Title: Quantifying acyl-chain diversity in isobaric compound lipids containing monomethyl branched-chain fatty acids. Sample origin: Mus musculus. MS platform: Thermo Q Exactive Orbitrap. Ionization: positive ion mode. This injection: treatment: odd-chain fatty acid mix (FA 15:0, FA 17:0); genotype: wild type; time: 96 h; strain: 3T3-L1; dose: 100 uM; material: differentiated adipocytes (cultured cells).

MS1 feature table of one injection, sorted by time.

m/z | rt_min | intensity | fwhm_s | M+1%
282.2786 | 20.57 | 2.9e6 | 6 | 19
596.6088 | 20.57 | 2.6e6 | 6 | 40
772.6204 | 20.57 | 2.6e6 | 8 | 49
748.5255 | 20.57 | 1.9e6 | 6 | 49
797.6520 | 20.57 | 1.5e6 | 6 | 55
281.2946 | 20.57 | 7.8e5 | 6 | 14
808.6434 | 20.57 | 7.4e5 | 6 | 63
766.5345 | 20.57 | 6.1e5 | 12 | -
742.5691 | 20.57 | 5.6e5 | 12 | 46
798.5412 | 20.57 | 4.6e5 | 7 | 58
1074.0633 | 20.57 | 3.2e5 | 4 | 78
768.5870 | 20.58 | 1.5e6 | 9 | 44
581.5722 | 20.58 | 1.1e6 | 7 | -
1096.0452 | 20.58 | 6.3e5 | 5 | 73
784.6202 | 20.58 | 3.9e5 | 8 | 37
770.5084 | 20.58 | 2.8e5 | 12 | 51
666.5659 | 20.59 | 4.9e5 | 7 | 49
680.5818 | 20.59 | 4.6e5 | 7 | 52
575.4909 | 20.59 | 4.5e5 | 7 | 44
684.5537 | 20.59 | 4.2e5 | 7 | 42
353.2679 | 20.59 | 4.0e5 | 7 | 22
645.4481 | 20.59 | 3.7e5 | 5 | 44
603.4595 | 20.59 | 3.7e5 | 8 | 53
652.5508 | 20.61 | 1.9e6 | 7 | 45
629.4747 | 20.61 | 1.4e6 | 6 | 44
658.5400 | 20.61 | 8.4e5 | 6 | 42
663.4954 | 20.61 | 5.0e5 | 5 | 40
534.5244 | 20.62 | 1.9e6 | 6 | 37
552.5347 | 20.62 | 1.2e6 | 6 | 38
794.5689 | 20.62 | 1.1e6 | 6 | 47
574.5165 | 20.62 | 5.8e5 | 6 | 41
803.5428 | 20.62 | 5.2e5 | 16 | -
706.5378 | 20.64 | 1.2e6 | 6 | 44
735.6606 | 20.64 | 5.7e5 | 9 | 58
1263.8306 | 20.64 | 5.2e5 | 7 | 75
537.3950 | 20.64 | 5.1e5 | 8 | 34
1285.8129 | 20.64 | 4.1e5 | 7 | 88
860.6132 | 20.64 | 3.5e5 | 6 | 57
838.6317 | 20.65 | 2.5e6 | 7 | 56
515.4125 | 20.65 | 1.3e6 | 10 | 34
532.4393 | 20.65 | 8.4e5 | 10 | 33
560.4707 | 20.65 | 6.1e5 | 10 | 39
568.5660 | 20.67 | 1.7e6 | 7 | 35
710.5928 | 20.67 | 6.1e5 | 13 | 40
771.6378 | 20.67 | 5.0e5 | 8 | -
759.5724 | 20.67 | 3.7e5 | 11 | -
834.5980 | 20.68 | 2.8e6 | 6 | 53
776.5169 | 20.68 | 4.1e5 | 7 | 56
833.6743 | 20.68 | 3.8e5 | 7 | 55
1486.0838 | 20.68 | 3.5e5 | 6 | 84
792.5513 | 20.68 | 3.2e5 | 9 | 55
465.3576 | 20.68 | 3.0e5 | 8 | 29
764.6390 | 20.68 | 3.0e5 | 8 | 60
770.5692 | 20.70 | 2.6e6 | 10 | 48
591.5346 | 20.70 | 1.2e6 | 7 | 42
736.6085 | 20.70 | 1.2e6 | 10 | 45
782.6053 | 20.70 | 1.0e6 | 7 | 50
1464.1013 | 20.70 | 5.1e5 | 5 | 82
740.5586 | 20.71 | 1.7e6 | 8 | 59
676.5275 | 20.71 | 5.6e5 | 6 | 41
1434.0907 | 20.71 | 3.4e5 | 6 | 95
742.6184 | 20.71 | 3.3e5 | 5 | 52
724.5250 | 20.73 | 1.7e6 | 7 | 47
750.5402 | 20.73 | 5.9e5 | 7 | 41
422.3261 | 20.73 | 5.4e5 | 181 | -
561.5239 | 20.73 | 2.9e5 | 8 | 41
758.2216 | 20.75 | 2.1e6 | 7 | 65
782.5691 | 20.75 | 1.3e6 | 6 | 47
650.5355 | 20.75 | 7.0e5 | 7 | 37
822.7534 | 20.75 | 6.2e5 | 3 | -
850.7857 | 20.75 | 4.4e5 | 7 | 50
848.7702 | 20.75 | 4.2e5 | 7 | 63
820.7378 | 20.75 | 4.1e5 | 3 | -
804.5470 | 20.75 | 3.7e5 | 16 | -
824.7661 | 20.75 | 3.3e5 | 14 | -
1237.8156 | 20.75 | 3.0e5 | 6 | 59
774.5425 | 20.77 | 1.7e6 | 5 | 43
778.5745 | 20.78 | 2.3e6 | 7 | 49
784.5828 | 20.78 | 1.5e6 | 7 | 47
1368.3830 | 20.78 | 4.3e5 | 5 | 129
800.5566 | 20.78 | 4.0e5 | 8 | 56
1550.2120 | 20.81 | 6.9e5 | 5 | 96
1540.1661 | 20.81 | 5.1e5 | 5 | 91
826.6303 | 20.83 | 1.5e6 | 6 | 47
1598.2079 | 20.83 | 1.0e6 | 4 | 99
796.6203 | 20.83 | 9.6e5 | 7 | 52
811.0976 | 20.83 | 7.8e5 | 6 | 22
784.6219 | 20.83 | 7.6e5 | 6 | 22
1204.4033 | 20.83 | 5.3e5 | 4 | 123
878.5869 | 20.83 | 4.4e5 | 9 | 81
1490.1531 | 20.83 | 3.2e5 | 7 | 88
785.6542 | 20.84 | 2.8e6 | 6 | 52
796.5837 | 20.84 | 2.2e6 | 7 | 56
758.6052 | 20.84 | 2.0e6 | 8 | 46
826.5714 | 20.84 | 1.7e6 | 7 | 57
660.5551 | 20.84 | 1.3e6 | 8 | 56
732.5895 | 20.84 | 1.0e6 | 6 | 51
634.5397 | 20.84 | 1.0e6 | 6 | 48
523.4718 | 20.84 | 7.0e5 | 6 | 35
285.2419 | 20.84 | 4.8e5 | 5 | -
